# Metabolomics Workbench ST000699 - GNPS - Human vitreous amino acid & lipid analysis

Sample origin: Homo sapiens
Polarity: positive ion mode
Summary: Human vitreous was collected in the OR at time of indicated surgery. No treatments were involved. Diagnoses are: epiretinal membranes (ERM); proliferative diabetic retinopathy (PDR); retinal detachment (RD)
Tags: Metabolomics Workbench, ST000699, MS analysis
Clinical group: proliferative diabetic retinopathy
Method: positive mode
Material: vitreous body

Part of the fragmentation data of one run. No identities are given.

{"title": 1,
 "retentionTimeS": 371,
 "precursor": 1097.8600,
 "peaks": [[556.5067,25],[680.4997,104],[739.5729,1000],[740.5793,29],[1094.3007,27],[1097.8618,649]]}

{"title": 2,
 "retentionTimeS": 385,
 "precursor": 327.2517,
 "peaks": [[57.0726,121],[57.0837,16],[81.0743,19],[98.9853,43],[109.0981,34],[127.1101,166],[152.0679,179],[153.0741,141],[168.0585,98],[215.0335,92],[228.0916,82],[233.0309,149],[251.0260,34],[251.0453,69],[327.2511,1000]]}

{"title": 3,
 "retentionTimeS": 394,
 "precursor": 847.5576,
 "peaks": [[97.0650,23],[184.0736,31],[205.1585,44],[219.1743,250],[334.1773,38],[362.1708,18],[516.2513,26],[552.3436,600],[580.3393,72],[700.4730,19],[760.5830,218],[770.5092,502],[787.4800,157],[798.5059,684],[805.5217,23],[830.5211,52],[830.5513,24],[847.5481,1000]]}

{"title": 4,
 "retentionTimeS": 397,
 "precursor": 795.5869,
 "peaks": [[184.0727,582],[185.0767,99],[579.5319,1000],[778.5576,206]]}

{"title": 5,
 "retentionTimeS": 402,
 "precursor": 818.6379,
 "peaks": [[184.0728,140],[413.2595,18],[428.2579,19],[532.2237,10],[579.5357,16],[580.5401,22],[593.5651,22],[715.4639,50],[759.5092,43],[760.5870,1000],[760.6310,21],[783.5963,19],[801.4107,25],[801.5654,13]]}

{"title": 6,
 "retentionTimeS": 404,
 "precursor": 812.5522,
 "peaks": [[184.0721,426],[185.0764,50],[191.1411,133],[219.1742,541],[310.2788,72],[421.2293,118],[422.3374,67],[627.5219,103],[627.5327,108],[627.5442,108],[627.5606,195],[744.2817,112],[754.5531,68],[756.4796,118],[756.5017,79],[782.5686,92],[808.6027,47],[812.5488,1000]]}

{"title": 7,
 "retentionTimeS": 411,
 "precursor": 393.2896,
 "peaks": [[71.0845,25],[72.0891,20],[113.1341,13],[114.1395,102],[149.0237,1000],[150.0266,957],[151.0286,715],[167.0339,235],[168.0385,106],[169.0375,182],[272.9622,20],[280.1630,140],[281.1560,60],[281.1714,120]]}

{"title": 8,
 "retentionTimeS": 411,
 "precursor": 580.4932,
 "peaks": [[149.0885,23],[189.1295,51],[191.1071,58],[201.1594,87],[215.1401,36],[229.1560,167],[231.1778,37],[237.1156,28],[247.1665,104],[249.1903,29],[257.1562,69],[275.1676,230],[293.1735,238],[311.1893,33],[517.4656,576],[545.4695,129],[563.4669,1000],[580.4962,979]]}

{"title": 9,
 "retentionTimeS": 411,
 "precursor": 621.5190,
 "peaks": [[59.0627,106],[223.0511,70],[230.2509,171],[231.2572,29],[232.2552,14],[271.2115,46],[335.1836,155],[453.1270,100],[509.1912,428],[538.2582,44],[556.2748,44],[565.2659,89],[621.5165,1000]]}

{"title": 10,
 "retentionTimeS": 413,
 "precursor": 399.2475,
 "peaks": [[57.0714,47],[59.0634,48],[199.0703,87],[256.9634,623],[274.9807,239],[299.1630,104],[338.9643,1000],[356.9818,487],[357.0065,39],[381.3123,201],[399.2484,920]]}

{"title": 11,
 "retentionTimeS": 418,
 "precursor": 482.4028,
 "peaks": [[133.0933,26],[283.1762,795],[441.2924,47],[441.3085,187],[465.3790,671],[465.4688,527],[482.4040,1000]]}

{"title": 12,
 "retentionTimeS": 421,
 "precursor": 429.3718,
 "peaks": [[163.1111,74],[165.0925,278],[177.0865,136],[205.1230,125],[411.3506,59],[429.3696,1000]]}

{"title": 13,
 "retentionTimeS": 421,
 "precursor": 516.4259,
 "peaks": [[57.0720,35],[85.1028,10],[127.1116,81],[155.1449,48],[327.2514,654],[355.2840,1000],[516.4263,455]]}

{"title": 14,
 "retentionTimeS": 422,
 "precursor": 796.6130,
 "peaks": [[59.0602,5],[184.0730,151],[184.1613,5],[253.2511,8],[414.2812,17],[579.5527,11],[607.5659,257],[655.5383,12],[655.5652,18],[701.2558,8],[737.5352,26],[762.5883,18],[762.6083,9],[763.6040,25],[779.5886,35],[784.5843,21],[796.6158,1000]]}

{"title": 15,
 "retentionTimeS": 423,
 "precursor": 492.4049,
 "peaks": [[102.1287,1000],[163.0085,22],[251.0533,182],[307.1123,289],[329.2552,16],[363.1742,682],[397.0787,34],[411.1056,70],[419.2326,516],[475.1959,37],[475.2945,621],[475.3328,19],[492.4025,203]]}

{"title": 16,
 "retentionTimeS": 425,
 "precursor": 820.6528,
 "peaks": [[184.0734,121],[762.6001,1000],[820.6522,167]]}

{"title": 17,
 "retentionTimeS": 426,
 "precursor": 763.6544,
 "peaks": [[86.0981,25],[125.0002,56],[184.0737,1000],[185.0766,422],[510.3547,23],[511.3559,32],[580.5367,18],[761.1522,132]]}

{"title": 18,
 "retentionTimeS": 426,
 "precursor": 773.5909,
 "peaks": [[146.9819,17],[184.0732,194],[492.3417,23],[579.5362,41],[601.5169,78],[725.5085,158],[762.5999,1000],[763.6050,22],[773.5897,214]]}

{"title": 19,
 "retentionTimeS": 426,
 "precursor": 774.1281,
 "peaks": [[146.9821,26],[184.0740,264],[185.0774,15],[492.3459,22],[579.5338,54],[580.5388,35],[601.5157,95],[602.5127,38],[725.5090,129],[726.5128,102],[762.6001,1000],[763.6002,741],[763.7184,11]]}

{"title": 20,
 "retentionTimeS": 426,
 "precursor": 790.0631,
 "peaks": [[184.0775,135],[492.3478,387],[493.3507,245],[507.2478,56],[580.5448,77],[654.4340,136],[654.9486,100],[756.4481,78],[762.5908,78],[784.6111,80],[785.5610,60],[790.0745,1000]]}

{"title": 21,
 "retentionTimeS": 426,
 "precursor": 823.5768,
 "peaks": [[184.0735,92],[492.3505,50],[493.3539,48],[579.5291,47],[580.5382,55],[590.3187,67],[607.5606,44],[614.8916,44],[666.4453,125],[726.5005,47],[764.5898,104],[764.6130,166],[765.6079,1000],[784.5825,197],[785.5850,139],[786.5865,101],[801.5676,182],[823.5814,453]]}

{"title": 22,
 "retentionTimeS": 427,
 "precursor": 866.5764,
 "peaks": [[492.3560,10],[579.5319,63],[601.4973,20],[601.5207,25],[725.4824,18],[725.5142,143],[762.6135,22],[763.5878,13],[784.5818,843],[786.1873,10],[835.5407,10],[860.5838,10],[866.5834,1000]]}

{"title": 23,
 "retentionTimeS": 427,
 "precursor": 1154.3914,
 "peaks": [[184.0761,44],[601.5104,19],[601.5222,15],[725.5051,65],[762.5977,902],[763.5885,28],[763.6127,47],[776.6176,25],[784.5797,1000],[785.5627,11],[785.6010,20],[786.5850,14],[878.0922,12],[1154.3883,481]]}

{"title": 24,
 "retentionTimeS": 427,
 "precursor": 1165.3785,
 "peaks": [[59.0629,15],[579.5284,19],[601.5154,52],[610.5884,95],[611.5922,291],[612.5920,284],[613.5919,125],[613.6407,17],[725.5109,57],[762.6170,11],[763.5956,16],[784.5847,1000],[1165.3799,996]]}

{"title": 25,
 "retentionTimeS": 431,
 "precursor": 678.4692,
 "peaks": [[493.2531,45],[549.3096,105],[605.3751,179],[659.3001,13],[660.4363,17],[661.4363,1000],[678.4707,114]]}

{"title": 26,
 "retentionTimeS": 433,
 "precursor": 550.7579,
 "peaks": [[264.2643,194],[280.2667,1000],[504.5186,537],[506.5114,538],[515.4827,271],[533.4138,276],[533.5051,276],[533.5344,276],[534.5422,276]]}

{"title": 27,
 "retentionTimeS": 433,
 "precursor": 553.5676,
 "peaks": [[252.2687,43],[253.2724,39],[264.2693,438],[265.2728,465],[282.2792,71],[283.2828,68],[505.5185,36],[517.5182,126],[534.5214,11],[535.5288,1000]]}

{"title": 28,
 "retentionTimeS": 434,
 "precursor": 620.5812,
 "peaks": [[89.0608,25],[133.0869,48],[177.1135,19],[195.1275,6],[230.2470,23],[239.1506,223],[247.2404,6],[264.2691,58],[265.2712,14],[282.2794,7],[407.3340,6],[421.3547,31],[516.5135,19],[525.2117,7],[534.5195,130],[552.5345,56],[555.2822,5],[620.5826,1000]]}

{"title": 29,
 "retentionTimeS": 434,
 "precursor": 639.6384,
 "peaks": [[88.1129,475],[223.0487,21],[252.2640,18],[264.2670,97],[282.2798,28],[454.1292,26],[509.1918,32],[510.1928,161],[510.2815,29],[534.5267,307],[535.5281,30],[552.5422,112],[566.2435,20],[566.2661,59],[566.3458,46],[622.3126,534],[622.4144,132],[639.6393,1000]]}

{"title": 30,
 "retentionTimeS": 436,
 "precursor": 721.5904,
 "peaks": [[579.5351,108],[580.5377,1000]]}
